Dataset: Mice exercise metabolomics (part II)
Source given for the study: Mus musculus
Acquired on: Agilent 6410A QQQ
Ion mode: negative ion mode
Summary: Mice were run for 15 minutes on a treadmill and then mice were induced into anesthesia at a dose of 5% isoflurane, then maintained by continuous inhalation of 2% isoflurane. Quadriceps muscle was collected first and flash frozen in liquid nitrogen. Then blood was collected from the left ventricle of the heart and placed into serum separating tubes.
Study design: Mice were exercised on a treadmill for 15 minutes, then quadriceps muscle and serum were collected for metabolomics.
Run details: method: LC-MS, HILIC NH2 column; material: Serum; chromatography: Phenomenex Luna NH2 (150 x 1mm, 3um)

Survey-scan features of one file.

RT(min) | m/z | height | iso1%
3.26 | 968.002 | 1.0e3 | -
3.26 | 312.910 | 7.5e2 | -
3.27 | 233.003 | 1.7e3 | -
3.27 | 134.975 | 7.7e2 | -
3.32 | 293.180 | 1.5e3 | -
3.32 | 330.920 | 1.2e3 | -
3.32 | 211.067 | 1.2e3 | -
3.32 | 316.066 | 7.9e2 | -
3.32 | 192.069 | 7.1e2 | -
3.32 | 219.848 | 7.0e2 | -
3.36 | 265.034 | 1.2e3 | -
3.36 | 177.041 | 1.2e3 | -
3.36 | 173.958 | 1.0e3 | -
3.36 | 198.962 | 7.0e2 | -
3.37 | 241.219 | 1.5e3 | -
3.37 | 279.165 | 1.1e3 | -
3.37 | 250.037 | 8.5e2 | -
3.39 | 330.980 | 1.5e3 | -
3.39 | 230.917 | 9.3e2 | -
3.39 | 174.060 | 7.3e2 | -
3.41 | 394.976 | 1.1e3 | -
3.41 | 257.051 | 8.3e2 | -
3.42 | 286.105 | 1.3e3 | -
3.42 | 998.018 | 8.4e2 | -
3.42 | 235.001 | 7.4e2 | -
3.44 | 261.134 | 1.0e3 | -
3.44 | 230.919 | 8.7e2 | -
3.46 | 232.927 | 1.3e3 | -
3.46 | 253.218 | 8.7e2 | -
3.46 | 253.022 | 8.3e2 | -
3.46 | 262.068 | 7.5e2 | -
3.46 | 352.860 | 6.9e2 | -
3.47 | 649.075 | 7.7e2 | -
3.49 | 129.094 | 1.5e3 | -
3.49 | 121.031 | 1.4e3 | -
3.49 | 211.067 | 1.2e3 | -
3.51 | 269.247 | 1.0e3 | -
3.51 | 327.028 | 7.1e2 | -
3.52 | 380.979 | 1.2e3 | -
3.52 | 285.050 | 1.1e3 | -
3.52 | 267.025 | 8.6e2 | -
3.56 | 192.071 | 8.2e2 | -
3.56 | 353.137 | 6.9e2 | -
3.57 | 254.961 | 8.8e2 | -
3.57 | 257.055 | 8.0e2 | -
3.57 | 170.834 | 7.4e2 | -
3.59 | 280.986 | 1.6e3 | -
3.62 | 418.076 | 9.6e2 | -
3.62 | 344.985 | 8.3e2 | -
3.62 | 325.021 | 7.9e2 | -
3.64 | 116.968 | 1.5e3 | -
3.64 | 194.939 | 1.2e3 | -
3.66 | 173.961 | 8.8e2 | -
3.67 | 194.908 | 1.2e3 | -
3.67 | 345.091 | 1.0e3 | -
3.67 | 275.111 | 8.1e2 | -
3.69 | 250.041 | 7.7e2 | -
3.69 | 297.152 | 7.4e2 | -
3.71 | 156.951 | 8.8e2 | -
3.72 | 230.917 | 1.1e3 | -
3.72 | 194.986 | 8.8e2 | -
3.72 | 287.102 | 7.3e2 | -
3.76 | 958.980 | 8.7e2 | -
3.76 | 326.030 | 8.0e2 | -
3.79 | 257.820 | 1.0e3 | -
3.79 | 311.168 | 7.3e2 | -
3.81 | 998.017 | 8.4e2 | -
3.84 | 248.047 | 1.6e3 | -
3.84 | 224.167 | 7.5e2 | -
3.86 | 316.067 | 7.2e2 | -
3.87 | 261.131 | 9.3e2 | -
3.89 | 194.060 | 6.8e2 | -
3.92 | 174.957 | 9.3e2 | -
3.92 | 198.960 | 9.2e2 | -
3.92 | 379.249 | 8.7e2 | -
3.96 | 253.217 | 7.3e2 | -
3.96 | 293.180 | 6.9e2 | -
3.97 | 194.907 | 1.1e3 | -
3.97 | 380.977 | 1.0e3 | -
3.99 | 705.988 | 1.0e3 | -
3.99 | 171.103 | 7.3e2 | -
3.99 | 388.819 | 7.1e2 | -
4.02 | 253.024 | 8.3e2 | -
4.04 | 330.921 | 1.1e3 | -
4.04 | 344.982 | 8.5e2 | -
4.04 | 262.066 | 7.7e2 | -
4.06 | 269.250 | 1.3e3 | -
4.06 | 275.111 | 9.5e2 | -
4.06 | 254.962 | 8.8e2 | -
4.07 | 265.153 | 1.0e3 | -
4.07 | 170.836 | 9.4e2 | -
4.07 | 186.974 | 7.3e2 | -
4.09 | 232.926 | 1.3e3 | -
4.09 | 293.177 | 6.8e2 | -
4.11 | 251.096 | 1.4e3 | -
4.12 | 144.995 | 6.9e2 | -
4.14 | 233.045 | 1.5e3 | -
4.14 | 281.251 | 1.3e3 | -
4.14 | 267.024 | 8.6e2 | -
4.17 | 234.008 | 8.5e2 | -
